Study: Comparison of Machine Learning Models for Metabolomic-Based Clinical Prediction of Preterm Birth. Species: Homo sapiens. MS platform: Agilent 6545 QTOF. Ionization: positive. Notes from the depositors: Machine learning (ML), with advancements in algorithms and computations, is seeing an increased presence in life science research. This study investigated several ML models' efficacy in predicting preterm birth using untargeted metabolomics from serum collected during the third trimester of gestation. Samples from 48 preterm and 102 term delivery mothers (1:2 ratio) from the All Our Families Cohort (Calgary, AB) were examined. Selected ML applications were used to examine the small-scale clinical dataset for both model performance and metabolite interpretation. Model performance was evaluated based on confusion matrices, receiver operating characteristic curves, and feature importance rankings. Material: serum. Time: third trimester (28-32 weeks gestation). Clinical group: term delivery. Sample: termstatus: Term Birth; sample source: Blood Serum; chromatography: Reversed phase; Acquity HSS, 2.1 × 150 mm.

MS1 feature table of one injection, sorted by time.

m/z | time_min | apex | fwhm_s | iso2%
158.154 | 7.60 | 2.0e3 | 3 | -
437.788 | 7.60 | 6.0e2 | 9 | -
302.214 | 7.60 | 2.8e3 | 3 | -
637.412 | 7.60 | 1.2e3 | 10 | -
239.125 | 7.61 | 1.4e3 | 4 | -
239.162 | 7.61 | 1.8e3 | 4 | -
593.385 | 7.61 | 8.4e2 | 11 | -
148.562 | 7.61 | 7.1e2 | 3 | -
199.132 | 7.61 | 4.8e2 | 2 | -
397.182 | 7.62 | 5.8e2 | 4 | -
172.169 | 7.64 | 4.5e2 | 4 | -
238.142 | 7.65 | 5.3e2 | 7 | -
549.356 | 7.66 | 6.6e2 | 9 | -
286.143 | 7.67 | 3.2e3 | 3 | -
225.128 | 7.67 | 7.8e2 | 6 | -
277.140 | 7.68 | 1.4e3 | 5 | -
186.091 | 7.69 | 6.5e2 | 7 | -
68.993 | 7.69 | 1.5e3 | 53 | -
333.226 | 7.69 | 5.5e2 | 4 | -
383.167 | 7.69 | 4.5e2 | 7 | -
548.339 | 7.70 | 1.4e3 | 6 | -
203.104 | 7.70 | 1.1e3 | 4 | -
513.295 | 7.70 | 4.5e2 | 9 | -
181.122 | 7.70 | 7.3e2 | 4 | -
491.281 | 7.70 | 5.6e2 | 11 | -
109.101 | 7.70 | 4.5e2 | 12 | -
154.088 | 7.71 | 5.9e2 | 8 | -
193.158 | 7.71 | 5.6e2 | 6 | -
206.118 | 7.71 | 5.1e2 | 5 | -
519.293 | 7.71 | 1.3e3 | 3 | -
288.645 | 7.71 | 8.6e2 | 4 | -
541.273 | 7.71 | 7.4e2 | 4 | -
133.575 | 7.71 | 7.4e2 | 9 | -
211.169 | 7.71 | 6.2e2 | 9 | -
343.295 | 7.71 | 5.7e2 | 3 | -
425.243 | 7.71 | 5.4e2 | 13 | -
469.269 | 7.71 | 5.0e2 | 12 | -
175.148 | 7.71 | 4.8e2 | 7 | -
253.140 | 7.72 | 1.3e3 | 4 | -
477.365 | 7.72 | 9.7e2 | 6 | -
279.156 | 7.73 | 1.5e3 | 6 | -
411.198 | 7.73 | 6.0e2 | 5 | -
259.093 | 7.74 | 2.0e3 | 4 | -
95.086 | 7.74 | 5.1e2 | 8 | -
327.148 | 7.74 | 4.8e2 | 4 | -
208.133 | 7.75 | 3.1e3 | 3 | -
184.591 | 7.75 | 1.5e3 | 3 | -
333.164 | 7.75 | 1.2e3 | 5 | -
281.172 | 7.75 | 8.0e2 | 15 | -
164.077 | 7.75 | 5.3e2 | 3 | -
213.128 | 7.76 | 9.2e2 | 4 | -
180.102 | 7.77 | 5.7e2 | 4 | -
429.247 | 7.77 | 4.5e2 | 3 | -
329.194 | 7.77 | 5.9e2 | 4 | -
327.191 | 7.79 | 4.4e2 | 2 | -
316.188 | 7.80 | 5.8e2 | 4 | -
255.167 | 7.80 | 5.0e2 | 8 | -
263.161 | 7.81 | 3.3e3 | 8 | -
405.187 | 7.84 | 1.3e3 | 4 | -
172.169 | 7.84 | 9.9e2 | 5 | -
209.114 | 7.84 | 5.4e2 | 11 | -
251.125 | 7.85 | 1.8e3 | 6 | -
344.279 | 7.85 | 1.1e3 | 3 | -
242.284 | 7.85 | 1.1e3 | 4 | -
455.224 | 7.85 | 5.4e2 | 9 | -
250.114 | 7.85 | 1.1e3 | 3 | -
214.253 | 7.85 | 9.6e2 | 7 | -
255.192 | 7.85 | 4.6e2 | 5 | -
180.136 | 7.86 | 2.0e3 | 4 | -
443.263 | 7.86 | 9.3e2 | 3 | -
461.272 | 7.86 | 8.2e2 | 4 | -
139.581 | 7.86 | 6.2e2 | 4 | -
230.248 | 7.86 | 3.3e3 | 5 | -
391.208 | 7.86 | 3.0e3 | 3 | -
351.215 | 7.86 | 1.6e3 | 4 | -
224.604 | 7.86 | 5.5e2 | 3 | -
667.418 | 7.86 | 4.9e2 | 14 | -
411.197 | 7.87 | 2.5e3 | 3 | -
623.390 | 7.87 | 8.3e2 | 12 | -
247.167 | 7.87 | 7.1e2 | 3 | -
293.135 | 7.87 | 5.8e2 | 11 | -
109.101 | 7.87 | 1.1e3 | 5 | -
335.182 | 7.87 | 8.4e2 | 5 | -
413.136 | 7.87 | 6.1e2 | 10 | -
88.509 | 7.87 | 5.7e2 | 50 | -
138.057 | 7.87 | 4.8e2 | 3 | -
431.260 | 7.89 | 1.4e3 | 6 | -
337.162 | 7.89 | 1.4e3 | 4 | -
579.364 | 7.90 | 1.5e3 | 11 | -
557.339 | 7.90 | 1.3e3 | 10 | -
601.365 | 7.90 | 7.8e2 | 10 | -
554.861 | 7.90 | 4.5e2 | 9 | -
535.338 | 7.90 | 2.2e3 | 11 | -
359.240 | 7.90 | 2.1e3 | 10 | -
579.854 | 7.90 | 6.9e2 | 10 | -
486.362 | 7.90 | 4.7e2 | 10 | -
510.835 | 7.90 | 4.6e2 | 12 | -
491.314 | 7.91 | 3.1e3 | 11 | -
322.201 | 7.91 | 6.4e2 | 4 | -
513.313 | 7.91 | 1.9e3 | 10 | -
535.827 | 7.91 | 8.1e2 | 11 | -
557.840 | 7.91 | 7.6e2 | 10 | -
442.336 | 7.91 | 5.4e2 | 14 | -
491.802 | 7.92 | 9.7e2 | 10 | -
207.135 | 7.92 | 8.4e2 | 6 | -
228.269 | 7.92 | 8.0e2 | 7 | -
583.253 | 7.92 | 6.4e2 | 3 | -
503.318 | 7.92 | 1.5e3 | 6 | -
295.151 | 7.92 | 1.1e3 | 8 | -
536.343 | 7.93 | 5.8e2 | 11 | -
239.162 | 7.94 | 1.7e3 | 4 | -
315.213 | 7.94 | 1.2e3 | 5 | -
236.074 | 7.94 | 6.1e2 | 5 | -
488.822 | 7.94 | 5.7e2 | 10 | -
295.187 | 7.94 | 5.5e2 | 19 | -
513.815 | 7.95 | 9.3e2 | 10 | -
459.068 | 7.95 | 7.4e2 | 4 | -
180.963 | 7.95 | 5.9e2 | 5 | -
158.519 | 7.95 | 1.4e3 | 4 | -
179.013 | 7.95 | 1.4e3 | 4 | -
447.775 | 7.95 | 1.1e3 | 11 | -
157.501 | 7.95 | 4.7e2 | 2 | -
258.534 | 7.96 | 2.5e3 | 3 | -
219.047 | 7.96 | 2.0e3 | 4 | -
238.021 | 7.96 | 1.6e3 | 3 | -
302.999 | 7.96 | 1.3e3 | 3 | -
171.027 | 7.96 | 9.3e2 | 2 | -
339.177 | 7.96 | 7.7e2 | 4 | -
175.024 | 7.96 | 7.1e2 | 5 | -
347.040 | 7.96 | 7.0e2 | 3 | -
492.319 | 7.96 | 6.5e2 | 12 | -
198.974 | 7.96 | 5.5e2 | 3 | -
266.519 | 7.96 | 5.4e2 | 3 | -
150.016 | 7.96 | 1.2e3 | 4 | -
224.074 | 7.96 | 8.7e2 | 4 | -
448.294 | 7.96 | 7.7e2 | 11 | -
138.006 | 7.96 | 6.8e2 | 4 | -
180.012 | 7.96 | 5.4e2 | 4 | -
469.287 | 7.97 | 2.0e3 | 11 | -
321.167 | 7.97 | 1.0e3 | 4 | -
162.038 | 7.97 | 6.7e2 | 3 | -
321.107 | 7.97 | 4.7e2 | 2 | -
466.809 | 7.97 | 4.5e2 | 12 | -
303.156 | 7.97 | 1.7e3 | 4 | -
385.221 | 7.98 | 3.1e3 | 3 | -
367.211 | 7.98 | 2.0e3 | 4 | -
423.177 | 7.98 | 6.9e2 | 4 | -
402.248 | 7.98 | 6.1e2 | 3 | -
444.796 | 7.98 | 4.8e2 | 10 | -
212.088 | 7.99 | 1.2e3 | 4 | -
172.169 | 8.00 | 2.4e3 | 4 | -
379.208 | 8.00 | 4.4e2 | 4 | -
225.195 | 8.00 | 6.9e2 | 3 | -
425.261 | 8.01 | 1.5e3 | 12 | -
294.203 | 8.01 | 7.1e2 | 4 | -
325.161 | 8.01 | 5.3e2 | 9 | -
277.141 | 8.02 | 1.9e3 | 4 | -
273.145 | 8.02 | 5.0e2 | 8 | -
255.158 | 8.02 | 5.4e2 | 4 | -
739.480 | 8.02 | 4.8e2 | 10 | -
403.749 | 8.03 | 5.9e2 | 10 | -
113.060 | 8.03 | 7.8e2 | 3 | -
222.154 | 8.03 | 4.5e2 | 12 | -
249.146 | 8.04 | 2.4e3 | 11 | -
291.204 | 8.04 | 2.0e3 | 4 | -
385.137 | 8.04 | 1.3e3 | 4 | -
381.234 | 8.04 | 6.8e2 | 11 | -
397.182 | 8.05 | 5.6e2 | 6 | -
476.277 | 8.05 | 4.6e2 | 12 | -
247.130 | 8.06 | 1.4e3 | 4 | -
225.148 | 8.06 | 9.5e2 | 3 | -
498.290 | 8.06 | 5.4e2 | 11 | -
223.130 | 8.07 | 1.2e3 | 4 | -
101.949 | 8.07 | 6.8e2 | 114 | -
695.453 | 8.07 | 5.0e2 | 12 | -
261.109 | 8.10 | 6.3e2 | 4 | -
505.297 | 8.10 | 4.9e2 | 10 | -
358.294 | 8.11 | 8.7e2 | 4 | -
353.193 | 8.11 | 5.1e2 | 7 | -
221.151 | 8.11 | 2.9e3 | 8 | -
307.187 | 8.11 | 9.4e2 | 4 | -
454.263 | 8.11 | 4.8e2 | 10 | -
212.088 | 8.12 | 1.2e3 | 4 | -
461.271 | 8.12 | 7.0e2 | 8 | -
385.221 | 8.12 | 1.5e3 | 4 | -
367.210 | 8.12 | 1.2e3 | 4 | -
417.244 | 8.13 | 7.3e2 | 8 | -
232.601 | 8.13 | 6.0e2 | 4 | -
402.248 | 8.13 | 5.3e2 | 4 | -
221.093 | 8.13 | 5.2e2 | 3 | -
113.060 | 8.14 | 1.2e3 | 4 | -
457.273 | 8.14 | 4.6e2 | 7 | -
130.966 | 8.16 | 1.1e3 | 116 | -
266.174 | 8.17 | 5.4e2 | 7 | -
84.959 | 8.17 | 2.0e3 | 133 | -
305.172 | 8.17 | 7.0e2 | 6 | -
142.976 | 8.17 | 6.9e2 | 115 | -
305.208 | 8.18 | 7.9e2 | 5 | -
401.250 | 8.18 | 5.1e2 | 7 | -
299.182 | 8.19 | 1.7e3 | 3 | -
432.309 | 8.19 | 1.5e3 | 3 | -
450.320 | 8.20 | 1.7e3 | 3 | -
257.070 | 8.20 | 7.5e2 | 4 | -
373.218 | 8.20 | 6.7e2 | 4 | -
414.299 | 8.21 | 1.7e3 | 3 | -
265.148 | 8.21 | 8.4e2 | 3 | -
607.395 | 8.21 | 6.6e2 | 8 | -
488.268 | 8.21 | 5.0e2 | 2 | -
244.638 | 8.21 | 7.5e2 | 4 | -
70.012 | 8.22 | 1.5e3 | 122 | -
608.874 | 8.22 | 6.2e2 | 8 | -
347.266 | 8.22 | 5.0e2 | 3 | -
586.360 | 8.22 | 1.1e3 | 11 | -
652.399 | 8.22 | 4.9e2 | 11 | -
302.305 | 8.23 | 2.1e3 | 4 | -
606.382 | 8.23 | 1.3e3 | 6 | -
299.146 | 8.23 | 1.1e3 | 4 | -
265.176 | 8.23 | 7.5e2 | 4 | -
223.167 | 8.23 | 5.0e2 | 11 | -
219.135 | 8.23 | 1.4e3 | 5 | -
370.294 | 8.23 | 1.0e3 | 3 | -
630.386 | 8.23 | 6.0e2 | 10 | -
330.245 | 8.23 | 5.5e2 | 4 | -
558.420 | 8.23 | 4.6e2 | 7 | -
564.378 | 8.24 | 1.5e3 | 7 | -
564.849 | 8.24 | 7.7e2 | 11 | -
155.570 | 8.24 | 6.1e2 | 3 | -
264.096 | 8.24 | 4.5e2 | 3 | -
253.140 | 8.25 | 1.2e3 | 4 | -
405.187 | 8.26 | 2.3e3 | 4 | -
608.374 | 8.26 | 9.6e2 | 10 | -
258.279 | 8.26 | 4.8e2 | 3 | -
176.142 | 8.26 | 1.4e3 | 4 | -
564.347 | 8.26 | 1.3e3 | 11 | -
542.835 | 8.26 | 8.6e2 | 10 | -
275.122 | 8.26 | 7.2e2 | 4 | -
213.148 | 8.26 | 5.7e2 | 4 | -
387.179 | 8.27 | 1.2e3 | 4 | -
404.205 | 8.27 | 1.0e3 | 3 | -
425.135 | 8.27 | 8.9e2 | 4 | -
316.188 | 8.27 | 5.3e2 | 4 | -
586.861 | 8.27 | 6.9e2 | 9 | -
418.252 | 8.27 | 5.5e2 | 18 | -
239.125 | 8.27 | 4.7e2 | 3 | -
321.202 | 8.28 | 4.8e2 | 23 | -
378.239 | 8.28 | 4.5e2 | 4 | -
269.209 | 8.28 | 6.3e2 | 3 | -
396.240 | 8.28 | 6.2e2 | 14 | -
291.205 | 8.29 | 1.1e3 | 4 | -
469.239 | 8.29 | 9.6e2 | 7 | -
343.208 | 8.29 | 8.1e2 | 9 | -
347.180 | 8.29 | 1.1e3 | 4 | -
335.182 | 8.30 | 7.4e2 | 5 | -
191.599 | 8.30 | 1.7e3 | 4 | -
542.334 | 8.30 | 1.3e3 | 10 | -
259.130 | 8.30 | 9.0e2 | 8 | -
171.085 | 8.30 | 7.6e2 | 4 | -
341.163 | 8.30 | 7.2e2 | 3 | -
224.604 | 8.30 | 6.4e2 | 3 | -
253.177 | 8.32 | 1.4e3 | 8 | -
520.822 | 8.32 | 7.7e2 | 11 | -
498.308 | 8.33 | 1.6e3 | 12 | -
280.190 | 8.34 | 8.3e2 | 5 | -
279.156 | 8.34 | 6.0e2 | 16 | -
264.193 | 8.34 | 5.7e2 | 9 | -
198.185 | 8.34 | 2.0e3 | 4 | -
520.321 | 8.35 | 1.4e3 | 12 | -
498.810 | 8.35 | 7.3e2 | 10 | -
374.226 | 8.35 | 6.7e2 | 14 | -
313.234 | 8.35 | 4.8e2 | 4 | -
517.843 | 8.35 | 4.5e2 | 13 | -
412.320 | 8.37 | 6.0e2 | 4 | -
224.604 | 8.38 | 2.3e3 | 4 | -
279.192 | 8.38 | 1.4e3 | 11 | -
476.295 | 8.38 | 1.4e3 | 11 | -
453.178 | 8.38 | 1.2e3 | 4 | -
232.590 | 8.38 | 1.0e3 | 3 | -
459.195 | 8.38 | 6.5e2 | 4 | -
309.166 | 8.38 | 4.4e2 | 18 | -
255.156 | 8.38 | 1.0e3 | 4 | -
311.145 | 8.38 | 7.4e2 | 7 | -
233.590 | 8.38 | 6.7e2 | 4 | -
291.156 | 8.38 | 6.1e2 | 5 | -
235.131 | 8.38 | 5.4e2 | 3 | -
449.167 | 8.38 | 4.5e2 | 3 | -
263.161 | 8.39 | 3.2e3 | 4 | -
637.410 | 8.39 | 1.3e3 | 15 | -
221.117 | 8.39 | 1.3e3 | 4 | -
388.200 | 8.39 | 1.1e3 | 3 | -
476.185 | 8.39 | 9.0e2 | 4 | -
681.436 | 8.39 | 8.3e2 | 15 | -
175.111 | 8.39 | 6.4e2 | 3 | -
342.176 | 8.39 | 5.4e2 | 3 | -
178.581 | 8.39 | 1.4e3 | 4 | -
374.163 | 8.39 | 7.3e2 | 4 | -
333.167 | 8.39 | 7.1e2 | 4 | -
472.302 | 8.40 | 2.4e3 | 3 | -
262.144 | 8.40 | 1.9e3 | 4 | -
414.297 | 8.40 | 1.1e3 | 3 | -
432.309 | 8.40 | 8.1e2 | 3 | -
594.389 | 8.40 | 6.0e2 | 10 | -
333.137 | 8.40 | 5.2e2 | 4 | -
430.220 | 8.40 | 4.8e2 | 3 | -
450.320 | 8.40 | 2.5e3 | 3 | -
315.135 | 8.40 | 1.1e3 | 3 | -
199.094 | 8.40 | 9.6e2 | 3 | -
531.219 | 8.40 | 9.0e2 | 4 | -
476.796 | 8.40 | 6.5e2 | 12 | -
379.142 | 8.40 | 4.8e2 | 3 | -
183.174 | 8.40 | 4.8e2 | 17 | -
339.153 | 8.41 | 1.7e3 | 4 | -
275.161 | 8.41 | 1.7e3 | 11 | -
307.048 | 8.41 | 1.4e3 | 4 | -
161.096 | 8.41 | 5.7e2 | 3 | -
269.147 | 8.41 | 5.7e2 | 3 | -
187.586 | 8.41 | 4.8e2 | 4 | -
244.637 | 8.41 | 4.5e2 | 2 | -
467.166 | 8.42 | 2.3e3 | 3 | -
208.099 | 8.42 | 7.3e2 | 4 | -
593.385 | 8.42 | 2.1e3 | 12 | -
269.172 | 8.42 | 2.1e3 | 4 | -
233.153 | 8.42 | 1.2e3 | 5 | -
172.052 | 8.42 | 1.1e3 | 4 | -
347.182 | 8.42 | 1.0e3 | 5 | -
242.069 | 8.42 | 6.7e2 | 3 | -
544.404 | 8.42 | 5.4e2 | 11 | -
121.028 | 8.42 | 4.8e2 | 3 | -
549.360 | 8.43 | 2.8e3 | 11 | -
379.208 | 8.44 | 7.7e2 | 4 | -
454.281 | 8.44 | 1.2e3 | 12 | -
251.127 | 8.44 | 1.2e3 | 4 | -
550.362 | 8.44 | 6.9e2 | 14 | -
209.117 | 8.44 | 6.7e2 | 4 | -
381.223 | 8.44 | 5.4e2 | 8 | -
500.378 | 8.44 | 5.1e2 | 13 | -
255.099 | 8.45 | 8.5e2 | 4 | -
437.192 | 8.47 | 1.1e3 | 4 | -
432.268 | 8.47 | 9.4e2 | 11 | -
228.101 | 8.47 | 7.3e2 | 4 | -
445.198 | 8.47 | 4.9e2 | 12 | -
281.172 | 8.48 | 8.6e2 | 9 | -
417.247 | 8.48 | 6.3e2 | 6 | -
276.193 | 8.49 | 2.0e3 | 3 | -
333.202 | 8.49 | 1.6e3 | 4 | -
561.360 | 8.49 | 1.2e3 | 8 | -
411.198 | 8.49 | 6.9e2 | 5 | -
229.143 | 8.49 | 5.1e2 | 3 | -
337.162 | 8.49 | 4.5e2 | 5 | -
219.175 | 8.50 | 7.3e2 | 4 | -
489.302 | 8.51 | 1.3e3 | 6 | -
462.310 | 8.51 | 9.6e2 | 11 | -
363.177 | 8.52 | 1.8e3 | 4 | -
456.352 | 8.52 | 5.7e2 | 10 | -
483.255 | 8.53 | 1.4e3 | 7 | -
659.407 | 8.53 | 4.8e2 | 14 | -
231.136 | 8.54 | 2.0e3 | 4 | -
121.089 | 8.54 | 1.2e3 | 4 | -
335.218 | 8.54 | 1.0e3 | 4 | -
410.255 | 8.54 | 6.0e2 | 11 | -
183.175 | 8.54 | 5.4e2 | 4 | -
122.096 | 8.55 | 1.1e3 | 6 | -
305.208 | 8.56 | 3.1e3 | 8 | -
269.208 | 8.56 | 2.2e3 | 4 | -
321.166 | 8.58 | 5.9e2 | 4 | -
128.951 | 8.59 | 1.4e3 | 119 | -
186.186 | 8.59 | 1.2e3 | 5 | -
89.008 | 8.59 | 7.6e2 | 58 | -
615.882 | 8.59 | 5.2e2 | 14 | -
81.520 | 8.59 | 3.2e3 | 133 | -
491.298 | 8.59 | 6.2e2 | 24 | -
563.339 | 8.59 | 5.2e2 | 9 | -
249.146 | 8.60 | 8.2e2 | 4 | -
593.869 | 8.60 | 6.1e2 | 11 | -
418.284 | 8.61 | 8.2e2 | 9 | -
615.381 | 8.61 | 8.1e2 | 12 | -
347.182 | 8.61 | 5.9e2 | 4 | -
255.194 | 8.62 | 6.3e2 | 8 | -
519.313 | 8.62 | 5.3e2 | 13 | -
195.582 | 8.63 | 6.3e2 | 3 | -
125.986 | 8.63 | 2.0e3 | 131 | -
96.960 | 8.64 | 6.6e2 | 110 | -
372.309 | 8.64 | 4.5e2 | 3 | -
350.986 | 8.65 | 1.9e3 | 5 | -
306.208 | 8.65 | 7.0e2 | 4 | -
98.984 | 8.65 | 6.0e2 | 7 | -
289.177 | 8.65 | 9.4e2 | 4 | -
327.007 | 8.65 | 7.6e2 | 6 | -
348.989 | 8.66 | 2.1e3 | 6 | -
261.145 | 8.66 | 9.4e2 | 4 | -
352.983 | 8.66 | 6.0e2 | 5 | -
329.004 | 8.66 | 7.2e2 | 5 | -
307.223 | 8.66 | 5.5e2 | 8 | -
417.224 | 8.66 | 5.2e2 | 3 | -
571.355 | 8.67 | 1.0e3 | 11 | -
373.255 | 8.67 | 1.9e3 | 6 | -
549.343 | 8.67 | 1.0e3 | 11 | -
339.213 | 8.68 | 7.5e2 | 5 | -
221.151 | 8.69 | 2.7e3 | 9 | -
447.273 | 8.69 | 1.0e3 | 14 | -
469.287 | 8.69 | 7.3e2 | 15 | -
